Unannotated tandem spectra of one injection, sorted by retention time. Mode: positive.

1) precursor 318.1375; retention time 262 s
318.1369 (100), 316.1232 (13), 309.1332 (10), 302.2167 (9), 298.1588 (9), 281.1530 (15), 277.0856 (9), 276.1177 (9), 245.2283 (9), 229.1382 (9), 211.0749 (13), 201.0117 (9), 183.0775 (11), 155.1067 (12), 153.0812 (10), 133.1035 (8), 99.0419 (11), 91.0531 (11)

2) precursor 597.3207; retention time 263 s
597.3168 (6), 595.3447 (8), 594.3255 (5), 296.1370 (6), 295.1344 (10), 283.1574 (3), 282.1586 (17), 281.1532 (100), 263.1421 (3), 226.0943 (4), 225.0950 (4), 213.0830 (4), 212.0785 (8), 211.0745 (29), 199.0768 (4), 197.0591 (3), 187.1136 (4), 107.0481 (3)

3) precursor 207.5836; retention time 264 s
205.0604 (6), 196.0764 (83), 194.0613 (100), 188.0576 (9), 187.0692 (14), 186.0671 (10), 185.0547 (53), 183.0495 (8), 178.0688 (19), 176.0806 (6), 173.1337 (12), 169.0534 (9), 163.1077 (8), 159.0415 (9), 152.0286 (14), 144.0268 (7), 133.0575 (7), 85.0658 (12)

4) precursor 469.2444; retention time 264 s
469.2411 (100), 467.7155 (13), 467.2667 (39), 467.2294 (44), 466.2943 (10), 466.2486 (12), 435.3262 (11), 433.2634 (11), 363.2202 (10), 319.1383 (11), 318.1341 (42), 311.1869 (12), 281.1511 (11), 233.1592 (10), 181.1258 (17), 147.1164 (11), 135.0792 (12), 133.0988 (8)

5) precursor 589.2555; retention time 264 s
586.3183 (3), 444.1871 (3), 415.2399 (3), 407.2072 (3), 377.1878 (3), 301.0949 (3), 296.1384 (12), 295.1322 (90), 293.1751 (4), 293.1149 (2), 281.1541 (3), 267.0885 (3), 237.0922 (3), 212.0791 (12), 211.0756 (100), 183.0738 (3), 165.0725 (7), 111.0797 (3)

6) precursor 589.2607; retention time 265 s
587.3132 (10), 535.2814 (4), 435.2353 (5), 415.2297 (4), 305.2037 (4), 297.1460 (4), 296.1364 (19), 295.1326 (100), 291.2045 (4), 253.0872 (6), 237.0908 (5), 223.0982 (4), 212.0808 (8), 211.0765 (99), 183.0782 (4), 169.0732 (4), 133.0648 (4), 125.0861 (5)

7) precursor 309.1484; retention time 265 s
309.1518 (100), 292.2057 (32), 291.1986 (36), 289.1845 (20), 267.0998 (21), 193.1212 (14), 189.0864 (15), 175.0769 (26), 172.1042 (20), 163.0772 (30), 162.0670 (26), 157.0634 (25), 147.0428 (20), 137.0598 (29), 130.0418 (21), 109.0666 (22), 107.0508 (23), 91.0517 (18)

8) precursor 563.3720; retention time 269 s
563.3751 (100), 561.3428 (22), 560.3328 (6), 545.2722 (3), 507.2529 (3), 471.0264 (3), 453.2453 (3), 449.2940 (3), 447.2296 (5), 351.1775 (3), 335.2240 (3), 200.1651 (4), 179.1062 (3), 175.0477 (4), 166.0657 (3), 151.1461 (3), 149.1009 (3), 119.0832 (4)

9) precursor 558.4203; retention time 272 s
558.4235 (64), 541.3872 (100), 541.2927 (26), 401.2224 (29), 387.1963 (33), 373.1888 (45), 331.1933 (30), 294.1742 (25), 291.2349 (29), 237.1388 (32), 233.1685 (30), 213.1089 (35), 199.1002 (29), 175.1350 (78), 143.1053 (28), 117.0902 (71), 99.0417 (27), 79.0542 (32)

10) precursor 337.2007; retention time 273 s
337.2010 (67), 335.2204 (100), 317.2029 (11), 315.1200 (12), 296.1374 (28), 295.1328 (74), 273.1805 (12), 267.1401 (21), 263.0766 (14), 236.1246 (15), 209.0995 (20), 203.0898 (12), 191.1007 (13), 190.1034 (15), 165.0700 (14), 130.0723 (11), 128.1134 (14), 125.1034 (10)

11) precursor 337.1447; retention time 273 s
335.2189 (100), 319.2055 (12), 315.1149 (11), 296.1351 (32), 295.1355 (90), 285.1275 (11), 280.1084 (13), 257.0773 (10), 235.1061 (14), 227.1505 (11), 190.1010 (29), 190.0777 (13), 189.0611 (11), 176.0822 (12), 175.0696 (12), 147.0730 (16), 129.0698 (10), 125.0215 (14)

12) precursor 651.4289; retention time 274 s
651.4307 (100), 649.3898 (17), 635.4251 (7), 617.3502 (5), 615.3032 (5), 593.0994 (5), 519.3386 (5), 518.3026 (5), 493.2861 (5), 448.7690 (7), 393.2225 (6), 369.1949 (5), 350.2037 (6), 337.1907 (7), 335.2115 (6), 324.1916 (5), 275.0475 (5), 254.1232 (5)

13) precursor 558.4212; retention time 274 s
558.4268 (70), 555.3198 (38), 543.2708 (32), 541.3915 (100), 541.3399 (35), 507.2294 (29), 401.2208 (51), 373.2057 (31), 355.1859 (28), 349.2568 (46), 245.1309 (30), 233.1752 (47), 227.1264 (32), 175.1329 (30), 171.0821 (33), 155.1089 (34), 131.0687 (52), 117.0912 (36)

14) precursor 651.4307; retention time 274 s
651.4293 (100), 649.4187 (7), 649.3411 (18), 648.3890 (3), 648.3313 (4), 417.2176 (3), 375.1782 (3), 349.2048 (4), 347.1789 (3), 338.2003 (4), 337.1959 (4), 305.1547 (3), 245.0614 (4), 235.0519 (4), 153.0989 (3), 141.0528 (3), 109.0639 (4), 97.1002 (3)

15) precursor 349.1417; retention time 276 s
349.1382 (100), 347.1837 (40), 309.1483 (38), 281.1224 (13), 273.1449 (18), 252.1557 (12), 239.1479 (15), 235.2109 (13), 229.1608 (13), 207.1662 (14), 166.1015 (13), 163.0731 (17), 162.1333 (13), 152.1112 (16), 139.0622 (16), 135.0800 (14), 125.0938 (18), 107.0840 (12)

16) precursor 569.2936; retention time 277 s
569.2926 (100), 567.3181 (24), 566.3696 (11), 566.3323 (7), 551.3179 (5), 423.1953 (4), 415.2260 (2), 409.1785 (3), 382.1918 (2), 381.1895 (6), 363.1700 (2), 357.1811 (2), 319.0984 (2), 309.1502 (2), 227.1223 (6), 183.0887 (3), 169.0833 (3), 83.0486 (3)

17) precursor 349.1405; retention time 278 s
347.1844 (100), 340.2295 (22), 319.1864 (15), 310.1845 (15), 309.1385 (24), 302.1819 (14), 280.1015 (15), 273.1530 (14), 259.1397 (16), 219.0402 (16), 206.0805 (16), 167.0687 (14), 163.0802 (15), 161.0700 (16), 151.0742 (15), 123.0756 (23), 117.0677 (15), 93.0707 (19)

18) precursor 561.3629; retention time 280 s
561.3557 (100), 559.3271 (21), 542.3215 (4), 541.3079 (4), 415.1556 (4), 372.2014 (3), 364.1775 (5), 349.2029 (3), 337.1857 (3), 317.1778 (4), 245.1193 (4), 233.1160 (4), 227.1336 (6), 217.1433 (4), 189.1155 (4), 175.0718 (4), 168.1119 (4), 125.0951 (4)

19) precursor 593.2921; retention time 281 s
593.2858 (47), 591.3483 (82), 591.3139 (100), 590.3294 (21), 590.2891 (17), 575.2762 (38), 573.2778 (19), 557.2672 (47), 553.2847 (17), 515.2261 (17), 393.2134 (18), 377.1953 (17), 347.1790 (19), 347.1061 (17), 298.1557 (28), 297.1459 (51), 275.1710 (24), 223.0931 (19)

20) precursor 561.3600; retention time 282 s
561.3555 (100), 559.6116 (5), 559.3145 (15), 525.3608 (5), 505.3628 (5), 445.2569 (5), 429.2466 (5), 365.1396 (5), 333.2032 (6), 267.1210 (5), 264.1297 (7), 227.1343 (9), 211.1438 (6), 171.1051 (6), 156.0913 (5), 144.1169 (5), 125.0917 (6), 123.0751 (5)

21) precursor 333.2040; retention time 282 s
333.2051 (100), 331.1887 (12), 324.7555 (5), 323.6784 (5), 297.2406 (9), 291.0870 (5), 279.2333 (5), 265.1112 (5), 245.1488 (5), 236.1367 (6), 233.1479 (5), 233.0751 (5), 224.1013 (5), 223.0949 (5), 171.1032 (5), 148.0749 (5), 137.0996 (6), 111.0772 (7)

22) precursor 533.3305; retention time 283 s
531.3468 (29), 531.2918 (100), 518.3333 (21), 515.3211 (25), 495.3156 (18), 477.2893 (25), 433.2416 (20), 431.2440 (19), 387.2352 (29), 373.2213 (44), 345.2072 (25), 335.1882 (18), 277.1555 (22), 227.1295 (25), 184.0723 (70), 157.0866 (20), 133.0999 (18), 97.1007 (18)

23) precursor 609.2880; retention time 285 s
609.2875 (100), 607.3994 (15), 607.3333 (50), 606.3825 (24), 421.1815 (11), 407.2362 (13), 399.1970 (10), 377.1898 (13), 349.1915 (13), 335.2139 (16), 335.1824 (11), 267.1595 (11), 265.1408 (12), 213.1115 (11), 187.1016 (9), 167.1124 (9), 133.0986 (9), 119.0845 (10)

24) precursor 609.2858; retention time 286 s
609.2881 (100), 607.4136 (13), 607.3470 (27), 607.3070 (40), 606.4052 (11), 606.3475 (10), 606.3106 (16), 589.2581 (17), 573.2444 (8), 557.2792 (8), 451.2233 (10), 423.2036 (15), 399.1608 (11), 299.1548 (11), 293.1790 (8), 228.1277 (10), 227.1274 (9), 131.0851 (10)

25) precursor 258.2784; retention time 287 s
258.2817 (100), 247.0771 (8), 223.1717 (7), 220.1056 (7), 212.2381 (7), 193.0570 (6), 188.1147 (6), 187.0511 (9), 172.0374 (6), 165.0790 (10), 148.0796 (6), 141.0869 (6), 135.1005 (6), 123.0746 (5), 112.1213 (5), 107.0819 (6), 90.0889 (7), 81.0696 (5)

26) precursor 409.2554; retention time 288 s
409.2515 (100), 407.2333 (20), 398.1503 (5), 393.2343 (5), 377.2672 (4), 300.1607 (5), 217.1580 (4), 207.1147 (5), 203.0845 (4), 200.1527 (4), 199.1502 (8), 177.1356 (5), 167.1009 (6), 157.1216 (4), 131.0296 (4), 127.1078 (4), 125.0543 (5), 85.0604 (5)

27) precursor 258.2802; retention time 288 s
258.2769 (100), 240.1507 (5), 239.1998 (4), 237.1162 (4), 229.0791 (4), 225.1287 (5), 217.1470 (4), 214.2411 (4), 205.0462 (11), 187.0413 (5), 165.1250 (4), 153.0922 (6), 145.0130 (5), 143.1060 (5), 141.0851 (4), 95.0847 (5), 91.0526 (6), 90.0911 (4)

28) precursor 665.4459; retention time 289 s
665.4412 (100), 663.3998 (10), 663.3298 (7), 663.3080 (7), 662.4000 (4), 648.3798 (3), 645.3276 (3), 440.2624 (3), 389.1777 (2), 381.2906 (3), 375.2134 (3), 353.1955 (4), 351.2184 (3), 351.1775 (3), 349.2017 (4), 324.1331 (3), 278.1317 (3), 135.0871 (3)

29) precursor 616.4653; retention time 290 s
616.4578 (62), 613.3424 (51), 599.4309 (47), 583.3546 (37), 558.0175 (69), 540.0560 (32), 540.0032 (100), 477.9886 (48), 455.9844 (30), 413.9752 (40), 393.9697 (73), 331.9546 (35), 289.9452 (55), 287.9498 (34), 269.9316 (36), 245.9376 (68), 212.9176 (30), 131.0691 (48)

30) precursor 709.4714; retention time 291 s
709.4723 (100), 707.4040 (17), 707.3406 (11), 707.3059 (7), 706.4224 (8), 706.2828 (4), 694.4208 (4), 483.6817 (4), 365.1989 (4), 351.2136 (5), 349.2108 (5), 335.1588 (5), 333.2083 (4), 291.2043 (4), 251.1114 (4), 184.0757 (7), 135.0788 (4), 107.0779 (7)

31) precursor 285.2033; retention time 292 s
285.2042 (100), 283.1988 (9), 283.1508 (7), 275.1689 (9), 269.2105 (7), 267.2031 (15), 266.1370 (8), 239.2369 (7), 199.1582 (7), 173.1152 (7), 162.0956 (11), 147.0786 (9), 123.1104 (8), 121.0972 (10), 96.0864 (10), 95.0859 (7), 93.0680 (7), 91.0544 (7)

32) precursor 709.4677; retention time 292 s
709.4705 (100), 707.4263 (9), 707.3812 (10), 707.3122 (5), 706.4294 (7), 706.3900 (4), 706.3456 (5), 535.3079 (3), 519.3279 (3), 514.2372 (5), 395.2395 (3), 381.2313 (3), 336.2244 (5), 327.2171 (4), 295.2250 (4), 237.1051 (3), 184.0707 (4), 163.1134 (3)

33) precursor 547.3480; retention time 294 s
545.3082 (38), 545.2758 (29), 530.3391 (28), 529.3368 (63), 512.3263 (34), 511.3436 (30), 388.2269 (39), 387.2375 (96), 371.2478 (38), 369.2267 (34), 359.2492 (42), 245.1393 (32), 217.1442 (49), 193.1216 (28), 189.1045 (24), 146.1056 (24), 143.1040 (40), 125.0946 (100)

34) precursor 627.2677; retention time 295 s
627.2656 (61), 625.3614 (54), 625.3044 (46), 625.0371 (21), 624.3320 (21), 624.3017 (28), 624.0312 (100), 623.4344 (21), 506.2352 (13), 307.1832 (14), 263.1055 (13), 248.9153 (14), 245.0779 (16), 231.0488 (13), 227.1298 (27), 209.0787 (14), 167.1091 (18), 125.0974 (17)

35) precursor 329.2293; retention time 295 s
329.2300 (100), 327.1763 (12), 318.1794 (5), 311.2288 (8), 310.2211 (6), 307.3389 (6), 276.2081 (6), 235.1538 (5), 202.1072 (6), 189.1228 (5), 165.0911 (6), 149.0961 (5), 143.0901 (5), 125.0966 (8), 123.1109 (5), 123.0802 (5), 121.0997 (9), 109.1000 (7)

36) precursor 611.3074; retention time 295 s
611.3055 (100), 609.3140 (13), 608.3909 (6), 593.3650 (5), 591.2722 (4), 590.2598 (4), 573.2573 (5), 557.2620 (5), 437.2129 (10), 423.1993 (10), 383.2161 (4), 321.1616 (5), 305.2028 (4), 293.1693 (4), 265.1640 (5), 227.1223 (5), 133.0637 (6), 131.0704 (4)

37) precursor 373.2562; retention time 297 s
373.2552 (100), 362.1998 (5), 353.2782 (5), 329.0000 (6), 321.1342 (5), 275.0903 (5), 241.0864 (5), 229.9278 (5), 221.1576 (7), 195.1294 (5), 195.0162 (7), 175.1467 (5), 155.1090 (10), 153.0892 (8), 152.0536 (5), 135.0827 (8), 119.0826 (6), 111.0852 (5)

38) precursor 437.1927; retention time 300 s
437.1956 (100), 435.3197 (2), 435.2710 (18), 435.2076 (2), 409.1710 (2), 409.1313 (2), 401.2616 (2), 381.3183 (2), 332.2343 (2), 303.1227 (2), 301.1792 (2), 287.2000 (2), 281.1805 (2), 263.0712 (2), 231.0628 (2), 213.1139 (2), 175.0732 (2), 132.0434 (2)

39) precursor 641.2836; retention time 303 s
641.2906 (100), 639.3302 (31), 638.3733 (22), 625.3216 (12), 607.3127 (12), 471.1951 (10), 453.1797 (20), 335.2245 (14), 334.1909 (11), 301.0913 (16), 263.0832 (14), 245.0699 (29), 227.1274 (30), 213.1197 (15), 209.0807 (13), 209.0463 (12), 177.0527 (11), 151.1087 (14)

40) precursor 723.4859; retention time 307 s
723.4860 (100), 721.4263 (5), 721.3589 (5), 720.4114 (3), 718.4270 (2), 709.4183 (3), 703.4290 (2), 515.3257 (2), 411.2482 (2), 410.2246 (2), 409.2363 (3), 406.2664 (2), 387.2536 (3), 379.2628 (4), 221.1490 (2), 184.0697 (3), 171.1013 (3), 159.1209 (3)

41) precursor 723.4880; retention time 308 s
723.4867 (100), 721.4397 (7), 721.3947 (7), 721.3352 (4), 720.4424 (3), 720.4008 (4), 708.4246 (2), 575.3594 (2), 563.5106 (2), 505.2417 (3), 433.2400 (2), 410.2044 (3), 409.1276 (2), 407.2374 (3), 335.1152 (2), 227.1294 (3), 184.0702 (3), 99.0444 (3)

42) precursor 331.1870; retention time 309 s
331.1844 (100), 329.2485 (8), 329.2148 (13), 294.1900 (8), 292.1984 (7), 281.1568 (7), 277.0911 (8), 258.1287 (9), 255.2151 (8), 230.1063 (7), 227.1842 (9), 221.1401 (10), 207.1795 (9), 192.1565 (8), 175.1477 (13), 167.1105 (8), 165.0803 (7), 81.0704 (9)

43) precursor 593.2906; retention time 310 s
593.2937 (81), 591.3616 (46), 591.3120 (21), 590.3531 (10), 577.2994 (12), 576.2863 (41), 575.2791 (100), 398.1870 (8), 311.1281 (22), 295.1369 (9), 293.1143 (11), 267.0947 (8), 250.0956 (7), 247.0800 (6), 239.0689 (11), 237.0910 (6), 223.0744 (7), 211.0778 (9)

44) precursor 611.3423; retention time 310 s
611.3406 (100), 609.3840 (16), 609.3225 (21), 608.3364 (18), 591.2726 (13), 560.3664 (13), 437.2028 (12), 428.3538 (14), 423.2364 (14), 409.2225 (15), 401.2179 (13), 335.2447 (11), 335.2132 (13), 270.1963 (12), 267.1623 (12), 253.1454 (16), 211.0650 (14), 83.0831 (14)

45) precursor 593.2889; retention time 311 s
593.2902 (100), 591.3583 (33), 590.3465 (10), 577.2866 (15), 576.2830 (41), 575.2811 (100), 573.2598 (10), 572.3480 (10), 415.2391 (9), 336.2271 (8), 311.1314 (24), 293.1235 (11), 267.0997 (11), 265.1534 (9), 239.0692 (19), 223.0745 (11), 221.0941 (11), 211.0769 (12)

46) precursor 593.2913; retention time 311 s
593.2914 (82), 591.3665 (51), 591.3166 (39), 590.4051 (10), 590.3466 (21), 590.2830 (9), 577.2828 (19), 576.2859 (27), 575.2802 (100), 407.2055 (9), 402.2559 (10), 311.1320 (18), 241.0863 (14), 239.0679 (12), 219.0822 (9), 211.0761 (8), 198.0599 (10), 125.0926 (8)

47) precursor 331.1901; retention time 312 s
331.1859 (100), 329.1747 (7), 297.1718 (7), 276.2553 (6), 257.0689 (7), 252.1010 (6), 249.0631 (6), 245.0656 (6), 232.0993 (8), 229.0698 (7), 228.2307 (6), 226.2191 (6), 219.2145 (6), 202.0366 (9), 195.1289 (8), 190.0756 (6), 149.0598 (13), 85.1007 (6)

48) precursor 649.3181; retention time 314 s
649.3212 (100), 647.4061 (46), 647.3325 (17), 594.3773 (10), 593.4254 (9), 421.1929 (12), 393.2222 (10), 336.2266 (9), 335.2158 (20), 335.1649 (15), 333.1531 (8), 320.2101 (10), 317.1127 (9), 275.1314 (10), 237.1053 (9), 231.1028 (11), 228.1410 (10), 143.1049 (9)

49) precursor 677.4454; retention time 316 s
677.4469 (100), 675.4020 (16), 675.3421 (10), 674.3900 (5), 661.4054 (6), 520.3024 (5), 431.2437 (8), 429.2585 (5), 395.2498 (5), 292.8655 (5), 227.1288 (11), 203.1042 (5), 189.0813 (5), 183.1096 (5), 173.1060 (5), 151.0722 (5), 93.0678 (6), 86.0683 (5)

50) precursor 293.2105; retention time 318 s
293.2129 (100), 277.2264 (9), 277.1899 (11), 229.1060 (7), 189.1223 (9), 164.1208 (6), 163.1107 (7), 155.0988 (9), 149.0952 (6), 148.0524 (7), 137.0937 (12), 135.1183 (10), 133.1003 (12), 125.1020 (9), 121.0717 (9), 107.0842 (10), 97.0658 (10), 91.0553 (8)

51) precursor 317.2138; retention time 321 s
317.2127 (100), 315.1892 (14), 299.2513 (10), 299.1976 (12), 281.2463 (20), 271.2075 (23), 269.1777 (11), 253.2428 (12), 253.1817 (20), 189.1297 (13), 163.1096 (12), 145.0850 (9), 143.0836 (11), 135.1179 (13), 124.1208 (19), 95.0825 (12), 85.0992 (14), 81.0685 (12)

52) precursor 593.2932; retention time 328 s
593.2913 (34), 591.4080 (18), 591.3686 (16), 591.2806 (13), 576.2809 (29), 575.2794 (100), 557.2647 (14), 469.2455 (13), 410.3247 (37), 249.0865 (13), 239.0706 (16), 237.0905 (15), 233.0982 (13), 224.0817 (16), 223.0730 (18), 212.0782 (13), 197.0945 (13), 143.1047 (19)

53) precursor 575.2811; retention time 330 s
575.2795 (100), 573.3174 (22), 558.2706 (30), 557.3295 (12), 399.1688 (13), 398.1878 (17), 247.1328 (12), 225.0962 (13), 223.0752 (14), 211.1694 (12), 210.0622 (15), 200.1172 (17), 185.1213 (12), 183.1145 (18), 173.0912 (13), 145.0618 (16), 85.0661 (15), 81.0694 (14)

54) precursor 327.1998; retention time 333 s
327.2010 (100), 311.2592 (22), 308.2197 (21), 291.2253 (18), 279.2335 (19), 275.1281 (18), 263.2439 (18), 262.1913 (17), 251.1967 (31), 251.1291 (17), 193.1196 (17), 185.0287 (23), 159.0075 (29), 155.0799 (17), 117.0757 (19), 95.0818 (18), 91.0528 (87), 85.1019 (31)

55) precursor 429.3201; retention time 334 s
429.3187 (100), 427.2457 (12), 426.3315 (9), 426.2224 (8), 411.2917 (9), 409.2918 (10), 263.2140 (8), 227.1248 (8), 218.1895 (8), 209.1247 (11), 183.1406 (8), 174.1345 (11), 174.1040 (8), 157.0984 (8), 138.1014 (8), 108.0553 (8), 105.0676 (9), 83.0495 (13)

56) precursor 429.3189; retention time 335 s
429.3200 (100), 427.3589 (12), 427.3221 (10), 411.6728 (9), 397.1709 (8), 351.2536 (13), 347.1984 (8), 333.2711 (9), 293.1725 (8), 279.2208 (10), 273.1486 (11), 269.2010 (8), 263.1448 (10), 163.1088 (8), 159.1195 (11), 147.1145 (8), 117.0719 (8), 109.1026 (19)

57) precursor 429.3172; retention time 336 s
429.3229 (100), 427.3023 (17), 427.2505 (9), 411.3643 (13), 411.2935 (8), 409.3501 (12), 403.2355 (9), 299.8033 (8), 272.2101 (10), 233.1701 (12), 211.1322 (9), 191.1823 (7), 191.1352 (8), 175.1333 (8), 169.1000 (8), 147.1171 (8), 121.0790 (8), 81.0296 (10)

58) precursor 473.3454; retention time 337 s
473.3417 (100), 455.3498 (11), 455.3228 (15), 437.3362 (12), 353.1366 (9), 277.2113 (15), 273.2714 (9), 205.1230 (11), 203.1693 (9), 180.0714 (10), 175.1272 (14), 173.1405 (10), 155.1463 (11), 143.1081 (10), 137.1315 (11), 131.0877 (12), 117.0907 (22), 97.1009 (9)

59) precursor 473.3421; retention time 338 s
473.3472 (100), 471.3380 (22), 471.3055 (13), 471.2373 (10), 456.3623 (12), 455.3527 (8), 441.3235 (8), 426.2123 (11), 310.1727 (8), 252.1271 (9), 213.1614 (9), 171.1066 (10), 169.0976 (7), 133.0992 (8), 121.1020 (10), 117.0916 (33), 95.0882 (7), 83.0440 (7)

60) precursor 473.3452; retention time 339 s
473.3408 (100), 471.3404 (16), 471.2929 (12), 470.3461 (8), 464.1892 (7), 455.3486 (13), 439.3557 (7), 439.3222 (9), 393.3077 (7), 246.0842 (8), 167.1063 (8), 161.0893 (7), 157.0831 (8), 133.0979 (11), 119.0851 (7), 117.0878 (7), 107.0871 (7), 81.0639 (10)

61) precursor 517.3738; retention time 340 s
517.3712 (100), 515.3519 (41), 515.3014 (18), 499.3386 (13), 499.2868 (13), 497.3318 (19), 401.1630 (11), 345.2005 (16), 301.1791 (15), 301.1518 (11), 246.2007 (12), 227.1457 (14), 184.0714 (50), 175.0784 (21), 165.1217 (11), 143.1145 (11), 133.1027 (14), 125.0921 (15)

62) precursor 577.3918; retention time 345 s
577.3914 (100), 575.2854 (25), 558.2684 (1), 557.4218 (2), 557.2735 (2), 548.8531 (1), 497.3785 (1), 495.3848 (4), 480.2588 (1), 319.2207 (1), 315.2838 (1), 313.1267 (2), 279.1432 (2), 257.2484 (1), 237.0856 (1), 223.0891 (1), 165.0910 (2), 146.1004 (1)

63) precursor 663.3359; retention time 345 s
663.3351 (100), 661.4323 (6), 661.3873 (9), 660.4877 (10), 660.4233 (5), 643.4664 (5), 643.3754 (5), 583.4375 (5), 559.4084 (4), 544.3796 (6), 543.3876 (11), 335.1816 (5), 297.1779 (8), 195.0816 (5), 149.0957 (5), 142.9382 (5), 133.0823 (5), 125.0942 (5)

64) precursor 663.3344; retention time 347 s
663.3369 (100), 661.4762 (5), 661.4100 (8), 661.3589 (5), 624.4344 (6), 623.4173 (4), 583.4463 (11), 543.3898 (7), 531.3096 (3), 486.2880 (7), 415.2548 (5), 375.2175 (3), 363.3172 (3), 281.1779 (5), 269.1720 (3), 223.1288 (6), 187.1006 (3), 121.1005 (4)

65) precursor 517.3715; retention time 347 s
517.3740 (100), 515.3463 (11), 515.2892 (18), 501.3145 (14), 498.2523 (11), 472.1781 (9), 433.1925 (17), 419.2666 (10), 404.2772 (10), 355.2082 (15), 246.1517 (11), 225.0453 (11), 215.1845 (13), 184.0743 (94), 177.0160 (10), 157.1062 (13), 123.0108 (10), 104.1063 (19)

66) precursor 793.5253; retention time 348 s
793.5286 (100), 791.4631 (8), 791.4100 (7), 790.4767 (9), 790.4148 (4), 789.4285 (7), 694.4793 (7), 693.4746 (12), 421.1771 (4), 381.1893 (4), 355.0449 (4), 339.2215 (4), 307.1909 (4), 299.0746 (5), 227.1411 (7), 213.1252 (4), 211.0930 (5), 193.1197 (4)

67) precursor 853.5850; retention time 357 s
853.5850 (100), 851.6291 (1), 851.5427 (2), 851.4857 (1), 851.0233 (1), 850.6318 (2), 850.4737 (1), 849.6329 (1), 516.3337 (1), 514.3376 (1), 511.3372 (1), 397.2113 (1), 267.0913 (1), 245.1507 (1), 223.0918 (1), 163.1123 (1), 107.0858 (1), 81.0698 (1)

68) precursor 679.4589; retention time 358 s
679.4629 (100), 677.4883 (12), 677.4188 (9), 677.3819 (8), 676.4353 (8), 676.3818 (6), 659.4014 (7), 360.2280 (5), 359.2264 (12), 342.2211 (12), 341.2178 (9), 337.2512 (5), 261.2148 (5), 229.1477 (5), 227.1202 (5), 191.1433 (5), 109.1016 (5), 83.0852 (5)

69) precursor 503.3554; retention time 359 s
503.3539 (100), 501.3294 (9), 457.2196 (4), 456.2069 (12), 453.2084 (4), 452.2078 (4), 451.1988 (10), 435.1972 (7), 434.1955 (5), 433.1936 (21), 424.2394 (4), 415.1810 (14), 397.1809 (6), 277.0054 (4), 155.0986 (4), 133.0842 (4), 111.0831 (3), 89.0580 (6)

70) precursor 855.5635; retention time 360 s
855.5665 (100), 853.6833 (2), 853.5854 (53), 853.4785 (2), 853.4247 (1), 852.5978 (4), 852.4952 (2), 851.5964 (5), 851.0353 (1), 480.2940 (1), 433.2543 (1), 278.2185 (2), 267.1532 (1), 236.1530 (1), 221.1415 (1), 203.1240 (2), 133.0843 (2), 109.1027 (2)

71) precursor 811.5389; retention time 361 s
811.5399 (100), 809.5407 (1), 809.4727 (2), 809.3403 (1), 808.5809 (2), 808.4563 (1), 807.5872 (1), 807.4481 (1), 695.4346 (1), 515.0128 (1), 469.3246 (1), 403.2756 (1), 321.2412 (1), 307.1879 (1), 291.2014 (1), 242.1562 (1), 195.1373 (1), 111.0840 (1)

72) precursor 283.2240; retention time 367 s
283.2256 (100), 271.2419 (5), 266.2132 (4), 265.2169 (4), 263.2217 (5), 257.0754 (5), 237.2151 (4), 229.1451 (4), 223.2039 (5), 207.0509 (11), 199.1460 (4), 179.1809 (4), 155.0846 (5), 151.1008 (6), 121.1035 (6), 115.0451 (5), 95.0855 (11), 85.0636 (8)

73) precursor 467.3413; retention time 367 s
465.3089 (58), 465.2332 (20), 464.3203 (29), 317.2498 (19), 295.2026 (20), 233.1736 (28), 227.2001 (54), 219.1685 (19), 176.1373 (21), 175.1321 (42), 161.1200 (21), 152.0596 (19), 141.1294 (18), 133.0868 (19), 130.0982 (20), 117.0930 (100), 108.0853 (43), 93.0722 (24)

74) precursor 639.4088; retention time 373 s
639.4089 (100), 637.4582 (2), 637.3885 (3), 637.3432 (3), 636.9039 (2), 636.4080 (7), 636.3271 (2), 554.3932 (2), 554.3049 (4), 553.2910 (3), 461.3725 (2), 451.3121 (2), 184.0738 (3), 161.0986 (2), 157.1206 (2), 123.0798 (2), 121.1003 (2), 85.1002 (2)
